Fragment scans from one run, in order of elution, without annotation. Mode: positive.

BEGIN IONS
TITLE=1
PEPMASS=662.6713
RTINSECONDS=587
552.588 16
554.178 17
561.653 20
574.689 17
575.665 18
580.656 29
582.715 17
588.678 16
589.250 14
589.661 61
590.180 40
596.694 16
601.236 18
606.749 16
610.759 14
632.211 17
638.199 21
639.127 14
645.209 23
646.236 14
647.259 17
652.229 23
652.724 61
653.242 87
653.706 50
654.191 100
654.706 41
655.246 35
END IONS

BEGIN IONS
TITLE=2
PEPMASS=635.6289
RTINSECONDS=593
254.312 3
300.220 18
301.207 3
314.208 4
427.324 4
429.265 9
430.212 3
482.269 3
483.301 3
526.224 3
528.295 3
532.218 3
560.748 4
569.802 5
570.223 7
578.702 4
612.266 6
612.771 5
617.264 10
617.762 14
618.269 9
621.324 5
621.796 4
625.342 8
626.305 100
626.761 75
627.233 26
627.772 7
END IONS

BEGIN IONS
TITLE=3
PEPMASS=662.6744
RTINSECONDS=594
531.209 13
540.193 27
541.200 14
545.168 14
552.661 14
561.633 18
570.201 15
574.615 13
580.674 31
588.689 20
589.172 14
589.688 55
590.190 30
597.212 24
597.693 21
598.186 15
606.720 16
622.154 14
640.243 24
644.236 19
646.722 13
647.192 14
652.723 100
653.225 97
653.738 61
654.253 51
654.708 39
655.201 43
END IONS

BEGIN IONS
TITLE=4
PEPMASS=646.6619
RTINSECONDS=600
186.157 7
254.208 11
255.189 3
282.176 24
300.213 21
301.222 3
411.138 4
429.219 3
451.199 4
452.294 3
487.780 2
496.689 11
528.241 2
580.741 3
607.303 3
623.326 3
628.265 8
628.716 2
629.203 2
632.298 5
632.791 5
635.374 4
635.695 4
636.251 4
637.289 100
637.722 50
638.217 19
638.708 7
END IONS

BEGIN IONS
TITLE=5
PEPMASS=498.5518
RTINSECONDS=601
236.107 10
479.320 9
480.344 100
481.322 35
482.275 3
END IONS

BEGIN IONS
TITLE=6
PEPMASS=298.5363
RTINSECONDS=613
112.115 11
117.147 9
157.022 15
158.178 34
161.178 16
183.084 11
186.990 17
198.146 9
198.933 11
212.218 24
221.241 27
227.178 16
237.116 18
242.115 10
253.054 21
255.209 10
257.797 15
261.209 12
263.240 34
264.272 17
275.962 12
277.084 11
278.116 20
279.201 100
279.324 24
279.970 40
282.334 11
285.137 54
END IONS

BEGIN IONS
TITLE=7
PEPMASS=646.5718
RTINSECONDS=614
254.265 20
282.083 13
282.262 11
300.205 19
334.119 10
451.318 9
496.707 12
497.684 9
565.216 14
567.111 6
571.791 6
589.148 15
589.727 8
590.754 9
621.192 7
625.269 7
627.314 11
628.270 15
628.838 10
629.219 12
632.236 7
632.787 11
636.222 17
637.247 100
637.747 57
638.261 42
638.732 11
639.238 7
END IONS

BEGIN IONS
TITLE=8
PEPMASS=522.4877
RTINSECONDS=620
184.040 21
203.084 1
297.803 1
304.774 1
305.272 1
337.086 1
409.172 1
412.325 1
423.866 1
459.210 1
476.835 1
479.678 2
486.866 1
488.680 1
503.370 3
504.314 100
505.347 37
506.357 7
508.856 1
END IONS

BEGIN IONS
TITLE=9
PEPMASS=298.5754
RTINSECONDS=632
145.116 6
165.079 2
186.053 5
197.864 5
199.084 6
211.990 6
216.928 6
221.178 9
233.178 16
243.239 30
253.225 13
261.144 15
262.204 1
268.271 4
279.222 100
279.844 17
280.193 7
281.183 10
END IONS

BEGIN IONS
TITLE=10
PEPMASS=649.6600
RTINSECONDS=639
219.114 4
282.235 9
310.272 9
328.192 12
329.301 3
427.218 5
457.336 5
532.284 6
540.314 6
558.281 4
582.804 4
583.780 12
584.334 6
626.326 5
626.803 5
627.319 4
631.287 19
631.787 10
632.294 9
632.881 5
635.311 3
639.382 43
639.837 20
640.299 100
640.795 52
641.298 23
641.734 4
642.334 5
END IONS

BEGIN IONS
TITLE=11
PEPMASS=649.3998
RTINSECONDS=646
256.318 13
282.132 12
310.252 10
442.216 9
457.198 10
481.257 12
574.750 12
581.740 12
582.715 16
583.784 10
591.763 14
623.678 9
625.266 20
630.733 15
631.321 24
631.693 11
632.056 9
632.262 24
632.741 10
638.246 25
638.712 21
639.319 69
639.769 46
640.275 100
640.737 60
641.232 25
641.736 9
649.398 100
END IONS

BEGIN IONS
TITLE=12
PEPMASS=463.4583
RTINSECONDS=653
171.053 4
199.048 23
215.128 5
243.218 5
244.263 14
247.020 9
283.135 5
319.173 5
337.112 100
338.191 10
368.116 7
371.956 5
377.165 10
378.122 5
385.258 24
392.230 6
407.084 5
421.291 5
427.483 5
428.021 4
440.106 5
440.979 7
444.432 4
445.117 6
446.265 5
447.911 6
454.803 6
456.499 6
END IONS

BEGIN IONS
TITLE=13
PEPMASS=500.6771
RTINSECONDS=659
236.114 10
298.965 2
399.978 3
419.214 100
420.252 39
421.241 42
422.245 7
423.223 3
426.116 2
442.125 3
455.204 4
455.967 2
459.154 4
459.662 3
460.156 3
461.504 3
463.260 5
471.885 2
476.553 4
481.275 9
481.486 5
482.332 98
483.339 47
484.174 4
484.376 3
485.194 7
487.709 2
489.428 4
END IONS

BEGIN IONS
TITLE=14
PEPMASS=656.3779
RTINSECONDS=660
256.234 21
342.237 31
471.244 15
532.201 21
546.253 18
547.216 20
580.709 22
581.193 17
582.234 18
588.709 17
589.711 34
590.708 25
591.191 27
598.225 17
599.728 21
626.262 22
626.765 15
638.312 15
639.243 18
644.763 32
645.273 97
645.767 41
646.235 30
646.775 31
647.264 100
647.743 65
648.229 24
654.376 19
END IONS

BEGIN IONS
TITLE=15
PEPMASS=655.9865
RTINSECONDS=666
256.171 35
532.204 34
532.687 16
545.257 24
546.262 25
546.689 30
574.642 23
580.706 25
581.225 36
589.169 19
589.738 42
590.215 17
590.703 33
598.273 18
629.736 17
630.787 16
636.255 18
638.729 32
639.243 38
640.290 16
644.759 19
645.270 100
645.709 48
646.248 39
646.726 17
647.285 35
647.810 25
654.335 20
END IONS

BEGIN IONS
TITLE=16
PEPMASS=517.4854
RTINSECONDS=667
166.084 31
235.124 32
238.087 60
297.202 48
321.022 31
327.743 92
349.196 39
361.991 30
407.257 45
413.034 39
423.931 39
426.459 33
445.107 45
452.163 37
457.272 51
460.147 59
461.368 56
462.178 86
467.187 54
470.303 55
493.162 87
494.398 44
495.970 31
498.259 54
499.196 100
506.679 39
508.784 96
510.432 51
END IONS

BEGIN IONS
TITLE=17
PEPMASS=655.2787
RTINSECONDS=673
256.206 56
531.224 25
532.209 67
532.758 53
533.260 38
545.219 25
546.197 27
546.686 24
547.203 37
575.702 17
580.702 48
581.191 40
581.749 38
589.705 55
590.208 32
590.766 45
629.754 32
636.258 21
638.267 19
638.743 100
639.230 93
639.720 46
644.741 26
645.252 93
645.729 73
646.233 77
646.747 55
647.283 30
END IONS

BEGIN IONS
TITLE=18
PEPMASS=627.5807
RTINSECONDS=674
256.220 91
257.204 14
284.205 100
285.209 12
286.208 4
383.182 5
401.154 11
413.129 18
477.240 4
485.721 5
486.182 5
504.825 6
532.291 5
561.765 15
562.227 12
570.859 4
571.287 11
583.760 9
584.346 12
609.270 17
610.223 8
613.249 9
613.809 8
616.272 4
617.179 4
618.280 70
618.747 34
619.293 8
END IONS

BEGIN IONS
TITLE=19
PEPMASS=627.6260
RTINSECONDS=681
256.229 85
257.031 12
257.238 15
284.186 97
285.234 13
401.124 17
413.117 21
427.087 11
476.739 13
526.904 11
541.393 10
561.727 16
562.692 11
580.609 14
583.838 15
584.253 18
591.329 13
608.365 14
609.260 22
610.206 11
611.361 45
611.712 16
617.234 10
617.713 14
618.263 100
618.803 58
619.292 33
625.668 10
END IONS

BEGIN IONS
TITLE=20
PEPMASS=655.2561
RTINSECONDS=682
256.250 45
434.237 19
532.201 55
532.735 19
533.203 28
533.731 24
546.163 45
547.227 28
580.671 37
581.184 39
581.650 28
582.187 41
589.697 52
590.687 28
591.194 19
629.662 37
630.241 30
638.695 75
639.178 76
639.686 26
640.136 21
644.255 23
645.232 100
645.720 44
646.201 65
646.698 47
647.242 74
653.397 30
END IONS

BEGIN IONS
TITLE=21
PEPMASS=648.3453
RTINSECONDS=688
256.196 19
532.760 30
546.214 42
554.232 20
568.222 16
573.611 20
574.716 22
575.164 21
580.702 19
581.280 17
582.679 30
589.299 18
589.742 60
590.212 30
590.719 26
598.708 44
599.217 34
625.738 19
626.256 16
632.189 19
635.269 19
637.686 57
638.202 100
638.718 72
639.178 77
639.737 39
640.203 32
640.723 19
END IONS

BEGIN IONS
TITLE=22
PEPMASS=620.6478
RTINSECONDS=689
205.102 4
242.120 4
256.204 13
284.194 22
285.222 2
369.966 2
401.231 3
413.168 7
469.788 5
479.211 4
514.324 3
554.756 9
555.303 9
555.756 3
561.800 5
564.743 3
577.215 3
602.352 5
609.386 13
610.238 7
610.790 5
611.269 100
611.743 62
612.250 31
612.657 6
613.315 2
614.086 3
615.220 4
END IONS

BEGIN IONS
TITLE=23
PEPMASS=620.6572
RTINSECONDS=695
256.172 18
257.132 5
284.168 13
285.116 4
314.148 4
413.159 4
427.388 3
478.668 5
554.713 8
555.168 11
555.706 5
563.537 9
564.186 3
595.281 9
596.268 3
597.358 5
602.808 4
603.776 3
606.024 3
609.304 7
611.268 100
611.740 74
612.292 19
612.723 8
613.986 4
614.503 4
614.863 3
617.579 3
END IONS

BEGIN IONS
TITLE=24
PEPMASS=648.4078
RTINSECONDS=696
256.182 27
525.196 23
539.213 45
564.134 23
567.682 32
568.163 22
568.727 19
569.194 27
572.108 20
573.709 37
574.114 20
575.092 23
581.718 20
582.667 30
583.190 37
583.656 37
590.632 32
591.727 73
592.220 42
595.226 20
629.172 19
630.731 24
637.690 77
638.181 100
639.254 95
639.786 45
640.246 27
640.654 25
END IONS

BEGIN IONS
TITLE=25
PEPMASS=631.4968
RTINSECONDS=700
255.834 13
256.196 100
257.211 13
284.217 76
285.149 11
331.191 8
413.091 7
435.284 16
480.655 10
481.235 8
489.736 39
490.224 19
511.346 12
518.311 7
522.338 9
572.231 10
575.234 17
575.687 13
595.314 8
613.740 9
614.264 9
615.416 17
617.244 19
617.756 12
621.782 8
622.257 57
622.795 34
623.273 28
END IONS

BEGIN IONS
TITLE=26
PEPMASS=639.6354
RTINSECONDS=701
196.118 25
256.215 40
284.211 19
413.136 10
433.161 16
433.684 10
445.200 10
489.194 28
497.143 26
498.247 11
516.242 17
516.755 13
530.168 11
539.162 16
558.732 13
573.732 38
574.202 32
575.232 12
582.715 100
583.243 77
583.710 30
590.171 11
622.410 11
628.680 10
629.229 16
629.753 19
630.242 16
630.781 17
END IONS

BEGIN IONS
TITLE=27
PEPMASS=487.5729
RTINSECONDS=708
219.022 30
249.155 38
255.168 28
257.147 38
305.072 82
330.846 78
367.178 34
370.386 33
375.179 36
377.217 35
381.996 42
387.323 28
427.155 94
429.328 36
431.804 64
441.365 42
442.110 42
447.048 28
447.995 100
451.179 51
464.897 50
465.500 47
467.243 33
469.182 80
470.288 28
471.087 31
476.682 40
479.741 39
END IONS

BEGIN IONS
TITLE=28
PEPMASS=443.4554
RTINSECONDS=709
133.068 16
256.172 18
261.084 40
301.172 18
312.304 22
344.272 20
353.318 19
354.119 14
357.283 15
360.053 18
369.452 16
383.078 17
397.422 19
401.182 15
402.023 16
413.491 16
416.860 27
417.927 24
418.246 20
419.144 14
420.867 15
423.269 46
423.977 46
424.257 50
425.237 100
426.204 23
433.780 81
440.085 25
END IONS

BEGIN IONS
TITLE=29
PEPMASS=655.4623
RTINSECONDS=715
256.127 42
449.193 22
532.251 54
532.768 31
533.233 48
540.255 27
546.213 28
546.707 33
547.679 25
561.706 28
575.723 24
580.681 44
581.198 31
581.641 37
589.687 89
590.193 51
590.691 44
598.729 73
599.206 30
637.733 28
638.733 46
639.253 22
644.722 69
645.227 100
645.704 64
646.258 97
646.741 67
647.269 85
END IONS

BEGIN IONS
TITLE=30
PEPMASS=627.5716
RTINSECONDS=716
219.094 5
227.179 3
256.199 19
257.217 3
284.197 22
314.189 4
476.695 4
485.739 5
561.708 17
562.237 8
562.737 6
568.328 3
582.388 8
582.900 5
595.096 3
597.682 3
609.317 18
610.278 7
611.352 4
612.728 3
617.286 7
617.824 8
618.298 100
618.740 76
619.258 16
619.639 8
619.768 3
620.049 4
END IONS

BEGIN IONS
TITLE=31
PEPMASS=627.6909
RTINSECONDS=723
256.198 19
284.254 23
285.215 4
314.172 4
413.254 8
476.729 2
485.726 4
486.266 3
496.301 4
518.790 2
527.830 2
561.777 17
562.275 15
562.671 2
562.848 2
570.752 2
571.246 4
604.870 3
609.340 20
609.829 4
610.355 8
613.216 4
617.721 2
618.317 100
618.744 72
619.257 26
619.687 4
622.023 3
END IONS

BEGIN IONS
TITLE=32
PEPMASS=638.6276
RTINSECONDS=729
238.189 6
256.219 100
257.266 9
284.203 83
285.190 9
413.125 9
435.295 15
487.707 9
488.239 15
496.222 7
496.737 43
497.245 26
529.216 12
529.805 7
563.775 6
572.759 9
573.724 7
581.760 18
582.215 10
609.308 8
615.834 6
619.352 7
623.259 5
624.297 17
624.838 9
629.277 72
629.815 82
630.816 7
END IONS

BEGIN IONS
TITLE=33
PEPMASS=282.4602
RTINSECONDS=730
110.057 2
111.087 7
121.095 6
123.119 9
128.142 5
135.124 12
137.171 5
139.053 3
142.165 3
149.129 12
151.165 4
156.110 3
163.177 13
165.217 6
177.171 8
179.075 2
181.185 3
184.179 5
191.169 11
198.219 4
212.217 3
219.136 2
226.217 3
227.250 2
247.228 92
248.192 18
265.227 100
266.221 15
END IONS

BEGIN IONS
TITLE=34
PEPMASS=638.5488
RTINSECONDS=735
256.220 100
284.169 53
301.188 29
306.107 14
308.177 21
357.223 46
359.276 25
366.152 15
488.676 20
496.689 51
497.274 18
550.199 14
564.389 15
572.756 17
574.688 14
581.244 14
608.765 15
618.299 16
619.193 13
624.246 29
624.842 18
629.274 92
629.747 47
630.236 46
630.704 17
631.179 25
633.364 39
634.363 19
END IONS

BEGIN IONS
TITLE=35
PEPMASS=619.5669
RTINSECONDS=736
291.032 1
437.094 4
438.182 1
439.203 1
467.201 1
468.098 1
485.174 10
485.440 2
486.204 2
601.236 100
602.219 56
603.256 14
604.181 3
END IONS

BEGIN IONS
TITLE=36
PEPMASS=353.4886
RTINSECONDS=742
226.116 63
229.147 47
237.991 40
239.147 56
310.927 24
324.303 53
333.055 43
333.803 51
334.105 100
335.053 27
350.094 2
END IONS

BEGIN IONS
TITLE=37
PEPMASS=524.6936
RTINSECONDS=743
208.962 4
239.228 2
240.908 4
313.281 100
314.241 24
315.252 3
316.147 2
331.101 9
331.320 4
357.678 8
358.191 4
359.204 97
359.679 44
360.155 39
360.676 27
361.150 11
361.653 2
362.176 2
384.116 2
387.164 4
388.080 4
389.010 2
464.168 2
479.266 9
481.224 5
482.126 2
483.367 2
506.387 2
END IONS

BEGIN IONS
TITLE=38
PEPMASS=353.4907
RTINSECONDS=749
126.032 8
181.147 7
210.053 6
211.990 8
240.171 12
263.883 6
274.178 10
277.932 11
293.078 11
311.033 12
317.240 13
333.025 10
334.102 100
335.207 29
341.774 9
END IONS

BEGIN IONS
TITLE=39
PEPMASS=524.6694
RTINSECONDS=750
270.281 6
283.210 16
313.225 64
314.346 9
327.192 26
331.182 6
357.680 8
358.731 6
359.193 100
359.696 18
360.209 29
360.737 15
361.205 10
449.084 5
464.382 6
472.663 5
479.140 9
479.352 13
489.301 6
501.356 6
501.614 11
502.991 6
504.572 7
506.599 5
507.339 11
508.379 9
508.605 9
509.390 8
END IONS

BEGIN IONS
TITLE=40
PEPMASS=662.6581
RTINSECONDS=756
256.132 31
334.172 56
336.102 41
539.247 28
539.741 40
549.272 95
551.339 45
553.249 54
581.703 35
582.715 27
587.731 31
588.692 29
596.729 34
597.193 25
598.167 46
602.273 45
605.720 32
606.214 49
607.301 100
645.265 28
648.315 27
652.224 37
652.842 26
653.266 74
653.753 98
654.232 43
654.774 46
655.312 27
END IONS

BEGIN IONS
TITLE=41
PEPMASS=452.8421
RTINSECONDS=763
184.238 5
238.074 2
244.239 2
312.376 100
313.354 26
405.180 1
435.265 2
END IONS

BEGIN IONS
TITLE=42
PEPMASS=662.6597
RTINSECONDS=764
256.182 36
336.117 18
337.151 24
521.335 19
539.281 23
540.216 22
545.251 19
549.264 58
551.267 53
553.156 37
553.670 19
582.243 20
587.691 27
596.735 60
597.201 35
597.682 30
605.693 31
606.269 36
606.689 21
607.289 75
639.216 23
645.283 18
651.724 25
652.229 17
653.275 100
653.726 32
654.202 48
654.699 25
END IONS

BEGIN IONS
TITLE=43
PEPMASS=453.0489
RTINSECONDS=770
238.144 8
295.167 9
309.179 31
311.159 8
325.139 14
337.118 4
339.159 9
408.250 5
410.294 16
410.695 5
411.215 53
412.310 4
413.222 100
430.902 3
431.519 21
431.804 13
432.295 28
432.706 18
433.189 21
433.486 6
433.956 10
434.216 9
434.496 7
434.934 7
435.301 6
449.892 3
450.383 8
451.155 4
END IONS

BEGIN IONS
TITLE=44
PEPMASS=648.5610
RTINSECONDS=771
256.173 32
407.296 25
441.257 53
442.214 42
443.247 46
506.661 23
525.215 32
525.674 22
574.246 27
583.229 23
583.696 47
591.341 39
591.684 100
592.219 65
592.652 41
593.087 31
593.289 33
603.310 42
603.866 22
611.315 33
613.100 27
634.221 33
638.225 41
638.711 27
639.191 59
639.703 47
640.235 28
640.736 30
END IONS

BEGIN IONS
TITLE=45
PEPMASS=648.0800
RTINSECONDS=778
234.953 29
347.184 34
441.303 100
506.195 20
525.742 29
527.222 25
567.782 40
568.200 32
569.246 20
573.705 19
580.678 18
581.717 21
582.296 33
591.242 61
591.700 23
593.276 27
600.293 18
602.692 21
607.284 27
613.159 37
630.351 46
631.449 35
637.934 26
638.240 33
638.724 28
639.321 51
639.714 50
640.295 33
END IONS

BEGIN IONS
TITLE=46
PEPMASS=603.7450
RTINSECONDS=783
276.135 36
300.204 23
308.095 46
322.189 32
377.209 26
472.241 22
483.155 24
484.176 28
533.426 22
541.350 28
542.353 24
557.405 66
558.401 25
559.363 79
561.266 23
562.993 38
569.320 24
573.299 32
581.864 40
584.612 29
585.237 39
585.550 30
587.101 22
593.301 48
594.395 46
595.237 100
595.747 49
596.283 44
END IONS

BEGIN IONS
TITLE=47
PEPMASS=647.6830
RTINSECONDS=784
291.058 12
329.195 11
347.155 20
385.243 25
407.218 10
441.304 100
442.216 17
449.225 8
581.694 8
582.323 12
590.838 12
591.298 54
592.324 18
601.273 9
602.357 9
603.331 14
606.305 42
624.367 13
626.762 8
628.426 11
628.660 11
629.194 15
630.370 10
630.529 8
637.754 9
638.188 19
638.704 8
645.967 14
END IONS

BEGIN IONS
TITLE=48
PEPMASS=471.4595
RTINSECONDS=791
142.933 100
144.876 16
188.153 84
231.091 21
249.039 19
265.209 24
293.086 15
299.960 15
310.148 17
332.178 23
336.084 15
337.237 22
350.128 21
351.280 81
357.264 36
359.283 24
361.296 54
375.772 18
391.267 95
392.187 41
413.209 17
426.159 16
427.430 27
429.129 19
431.491 16
438.213 30
450.776 17
454.241 17
END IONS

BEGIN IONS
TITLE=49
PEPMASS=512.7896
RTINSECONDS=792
181.087 4
228.258 12
246.215 4
256.260 90
257.209 12
283.268 100
284.217 16
297.299 5
311.229 15
327.086 7
381.203 5
397.282 4
399.296 8
413.338 5
439.253 5
453.159 4
455.293 5
467.140 6
467.329 5
468.249 8
478.462 4
491.158 4
493.254 4
494.393 6
495.292 5
495.504 4
504.760 11
505.354 4
END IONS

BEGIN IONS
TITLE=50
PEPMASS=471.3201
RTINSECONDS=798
142.981 38
188.048 52
229.897 35
231.081 69
338.124 100
339.152 40
341.322 23
351.234 37
352.338 29
357.235 34
359.156 25
359.355 29
376.288 55
383.146 32
391.276 78
392.372 32
394.347 59
395.289 23
412.377 24
416.259 22
417.190 25
424.344 23
429.098 33
452.373 49
453.202 51
455.310 24
460.803 25
464.314 22
END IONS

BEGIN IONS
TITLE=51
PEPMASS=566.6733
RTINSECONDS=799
160.817 2
256.878 2
301.178 4
325.303 2
327.062 2
344.366 2
386.172 3
387.223 100
387.714 42
388.228 34
388.714 14
389.210 2
397.030 2
405.272 3
407.319 3
410.772 2
426.992 3
487.834 2
492.928 3
495.270 5
505.305 3
509.897 2
510.586 2
510.977 2
516.834 3
545.587 2
549.449 2
558.015 2
END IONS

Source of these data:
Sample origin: Fungi
Mass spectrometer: amaZon X
Study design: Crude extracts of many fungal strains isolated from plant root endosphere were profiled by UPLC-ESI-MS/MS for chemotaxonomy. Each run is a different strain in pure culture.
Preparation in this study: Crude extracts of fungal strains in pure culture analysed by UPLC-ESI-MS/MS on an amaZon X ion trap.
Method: UPLC-ESI-MS/MS, amaZon X
Material: crude extract of pure fungal culture
Setting: root endosphere isolate
Dataset: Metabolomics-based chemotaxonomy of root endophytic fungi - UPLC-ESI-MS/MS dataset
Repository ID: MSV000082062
